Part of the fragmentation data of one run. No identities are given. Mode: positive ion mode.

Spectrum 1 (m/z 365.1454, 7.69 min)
dominant, over 50%: 365.1458
major, 15 to 50%: 317.1906	335.2002	362.3672
minor, 4 to 15%: 81.0720	105.0351	109.1042	116.9902	123.1204	133.1046	145.1093	161.0227	243.1083	251.0880	294.2860	336.1988	362.7451	363.3841

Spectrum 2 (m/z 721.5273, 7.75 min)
dominant, over 50%: 721.5271
trace, up to 4%: 326.0704	718.5005	719.4819

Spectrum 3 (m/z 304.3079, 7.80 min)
dominant, over 50%: 304.3069
major, 15 to 50%: 80.0516
trace, up to 4%: 189.0444	205.0925	207.0590	233.0728	251.0860	259.1702	260.1802	269.1810	277.0992

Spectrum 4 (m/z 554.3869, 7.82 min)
dominant, over 50%: 554.3864
trace, up to 4%: 89.0621	123.1215	133.0901	177.1196	523.2853	537.4609	551.2809	551.3765	551.8827	552.2881	552.3936	552.5094

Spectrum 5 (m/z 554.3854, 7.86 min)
dominant, over 50%: 554.3863
trace, up to 4%: 117.0927	133.0880	175.1376	551.2794	551.3780	551.4542	551.8792	552.2842	552.4066

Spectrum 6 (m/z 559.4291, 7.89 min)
dominant, over 50%: 559.4293
minor, 4 to 15%: 556.3978	557.4091
trace, up to 4%: 107.0872	233.0782	261.1374	441.3289	501.3891	517.3309	543.4167	555.3928	555.8917	556.2930	556.8889	557.2947	557.4669

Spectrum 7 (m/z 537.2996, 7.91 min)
dominant, over 50%: 537.2994
major, 15 to 50%: 509.3037
minor, 4 to 15%: 437.2802	510.3084	522.2741
trace, up to 4%: 95.0882	133.0908	279.2393	422.2589	423.2631	435.2642	436.2694	438.2852	449.2410	450.2462	463.2666	493.2382	494.2798	495.3567	496.3586	497.2933	508.2613	511.3019	523.2819	534.3915	534.4440	535.3079	535.3839

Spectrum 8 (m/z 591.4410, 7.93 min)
dominant, over 50%: 411.3724	589.4429
major, 15 to 50%: 412.3760
minor, 4 to 15%: 413.3797
trace, up to 4%: 81.0722	157.1046	393.3597	429.3834	430.3866	591.4469

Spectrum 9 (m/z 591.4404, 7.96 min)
dominant, over 50%: 411.3720	589.4426
major, 15 to 50%: 412.3753
minor, 4 to 15%: 413.3801
trace, up to 4%: 81.0718	157.1047	393.3603	429.3835	430.3848	591.4455

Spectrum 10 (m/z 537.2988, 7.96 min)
dominant, over 50%: 537.2989
major, 15 to 50%: 509.3023
minor, 4 to 15%: 437.2803	510.3076	522.2778
trace, up to 4%: 89.0613	133.0885	327.2091	422.2515	435.2291	436.2758	438.2793	449.2419	450.2498	464.2700	493.3390	494.2836	494.3438	497.2893	508.2575	509.2100	511.3124	521.2657	523.2822	534.3933	534.4238	535.3126	535.3754

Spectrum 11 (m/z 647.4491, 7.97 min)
dominant, over 50%: 647.4513
major, 15 to 50%: 337.1119
minor, 4 to 15%: 644.4575	645.4634
trace, up to 4%: 126.0241	195.1035	338.1183	351.2218	365.1496	411.3723	412.3706	589.4447	590.4385	643.9312	645.9169

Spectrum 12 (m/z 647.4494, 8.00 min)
dominant, over 50%: 647.4504
major, 15 to 50%: 337.1130
minor, 4 to 15%: 644.4589
trace, up to 4%: 195.1035	221.1193	307.2712	338.1161	411.3743	589.4454	590.4451	644.4029	644.9210	645.4259	645.4634	645.9200

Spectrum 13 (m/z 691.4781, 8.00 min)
dominant, over 50%: 691.4777
minor, 4 to 15%: 688.4836	689.4976
trace, up to 4%: 133.0861	227.1370	261.1159	306.2860	307.2645	319.2309	337.1144	365.1447	366.1422	411.3698	449.3162	450.3122	479.2664	633.4707	634.4802	687.4794	687.9607	689.3770	689.9414

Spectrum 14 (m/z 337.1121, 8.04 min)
dominant, over 50%: 337.1118
minor, 4 to 15%: 319.2031	335.1902	335.3529
trace, up to 4%: 131.0034	174.9939	197.0151	320.1968

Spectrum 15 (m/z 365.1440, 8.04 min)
dominant, over 50%: 363.3813	365.1436
major, 15 to 50%: 337.2127
minor, 4 to 15%: 105.0365	243.1042	319.2023	338.2144	355.2274
trace, up to 4%: 98.9779	163.0744	215.0279	296.3388	339.2144	356.2232

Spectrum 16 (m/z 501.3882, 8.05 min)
dominant, over 50%: 501.3877
trace, up to 4%: 261.1144	498.2874	499.3526

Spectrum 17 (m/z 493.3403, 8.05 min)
dominant, over 50%: 493.3396
major, 15 to 50%: 449.3125
minor, 4 to 15%: 365.2019	439.2059	441.2203	450.3157	491.3440
trace, up to 4%: 89.0608	101.0635	133.0891	135.1198	171.1210	177.1145	211.1002	309.1336	337.2090	366.2047	383.1441	385.1561	393.2000	429.3443	440.2037	451.3197	467.3251	468.3229	490.3367	490.3970	491.4093

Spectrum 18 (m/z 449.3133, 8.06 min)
dominant, over 50%: 449.3137
trace, up to 4%: 137.0610	151.0782	157.1041	165.0923	321.2477	362.2687	363.2720	405.3227	432.3272	446.2480	446.3745	447.2383	447.3087

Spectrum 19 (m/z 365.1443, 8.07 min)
dominant, over 50%: 337.2128	363.3816	365.1436
major, 15 to 50%: 319.2001
minor, 4 to 15%: 243.1044	338.2180	355.2206
trace, up to 4%: 105.0350	159.0026	177.0139	217.0817	317.2057	337.1654	339.2104	355.1855	363.2958

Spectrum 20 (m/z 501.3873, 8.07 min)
dominant, over 50%: 501.3881
trace, up to 4%: 442.2238	498.2888	499.2939	499.3566

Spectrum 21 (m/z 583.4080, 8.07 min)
dominant, over 50%: 583.4075
trace, up to 4%: 89.0604	117.0936	133.0887	175.1392	177.1168	267.1610	319.1992	321.2317	337.2125	355.2237	563.3778	580.3990	580.4658	580.8986	581.3076	581.4016	581.4992

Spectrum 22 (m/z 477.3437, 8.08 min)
dominant, over 50%: 477.3449
major, 15 to 50%: 251.0532	307.1167	363.1817	475.3442
minor, 4 to 15%: 308.1190	337.2115	364.1840	464.3992	475.4239
trace, up to 4%: 107.0906	135.1200	149.1355	159.1214	163.0792	195.1196	221.1207	252.0558	338.2187	419.2415	443.3647	474.3251	474.4034

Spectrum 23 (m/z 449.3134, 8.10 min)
dominant, over 50%: 449.3127
minor, 4 to 15%: 447.3135
trace, up to 4%: 89.0619	119.0893	125.0628	136.0778	137.0619	159.1219	165.0958	179.0694	182.0838	337.2150	347.2401	362.2623	363.2700	405.3258	417.3439	432.3002	447.2348	447.3795	447.4357

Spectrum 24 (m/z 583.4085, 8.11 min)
dominant, over 50%: 583.4074
trace, up to 4%: 117.0944	175.1380	580.4020	580.8966	581.3217	581.3862	581.4539

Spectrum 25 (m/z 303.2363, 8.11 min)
dominant, over 50%: 80.0527
major, 15 to 50%: 121.1033

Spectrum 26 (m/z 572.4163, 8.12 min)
dominant, over 50%: 569.4144
major, 15 to 50%: 117.0937	175.1379	261.1194	331.2191	337.1127	389.2638	447.3060	505.3471	563.3915	569.8882	570.4189	572.4242
minor, 4 to 15%: 99.0821	133.0899	167.0720	233.1786	255.1623	313.2067	365.1457	369.3588	371.2469	390.2623	429.2977	564.3971	569.3278	570.3507	570.8773

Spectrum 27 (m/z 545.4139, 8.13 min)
dominant, over 50%: 545.4146
minor, 4 to 15%: 337.1125	543.3939
trace, up to 4%: 119.0879	135.1210	191.1846	284.1367	338.1173	501.3507	503.3316	542.3570	542.3997	542.4756	543.4525

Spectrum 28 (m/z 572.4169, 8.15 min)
dominant, over 50%: 569.4146
major, 15 to 50%: 117.0928	261.1154	337.1150	389.2599	447.3004	505.3485	570.4188
minor, 4 to 15%: 99.0833	119.0873	157.1080	167.0726	175.1370	233.1816	255.1630	313.2064	331.2173	338.1141	365.1464	369.3615	371.2509	390.2564	412.4060	506.3584	563.3878	564.3883	569.8823
trace, up to 4%: 569.3289

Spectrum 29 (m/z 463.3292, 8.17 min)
dominant, over 50%: 461.3332	463.3279
minor, 4 to 15%: 95.0873	121.1034	135.1199	460.4216
trace, up to 4%: 109.1029	161.1343	165.0968	167.0744	199.0293	443.3701

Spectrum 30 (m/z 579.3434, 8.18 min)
dominant, over 50%: 263.0008
major, 15 to 50%: 180.9938	235.0059	244.9895
minor, 4 to 15%: 152.9973	162.9830	199.0050	216.9946	219.0094	237.0567	264.0042	291.0712	319.0651	393.1379	449.2042	576.3945	577.3782	577.4152
trace, up to 4%: 191.0147	236.0072	245.9909	265.0062	275.0757	281.0136	293.1205	337.0749	375.1274	576.4456

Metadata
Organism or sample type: Homo sapiens
Instrument: impact
Preparation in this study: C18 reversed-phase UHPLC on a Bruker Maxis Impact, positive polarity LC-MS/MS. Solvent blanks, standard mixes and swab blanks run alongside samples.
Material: Urine
Method: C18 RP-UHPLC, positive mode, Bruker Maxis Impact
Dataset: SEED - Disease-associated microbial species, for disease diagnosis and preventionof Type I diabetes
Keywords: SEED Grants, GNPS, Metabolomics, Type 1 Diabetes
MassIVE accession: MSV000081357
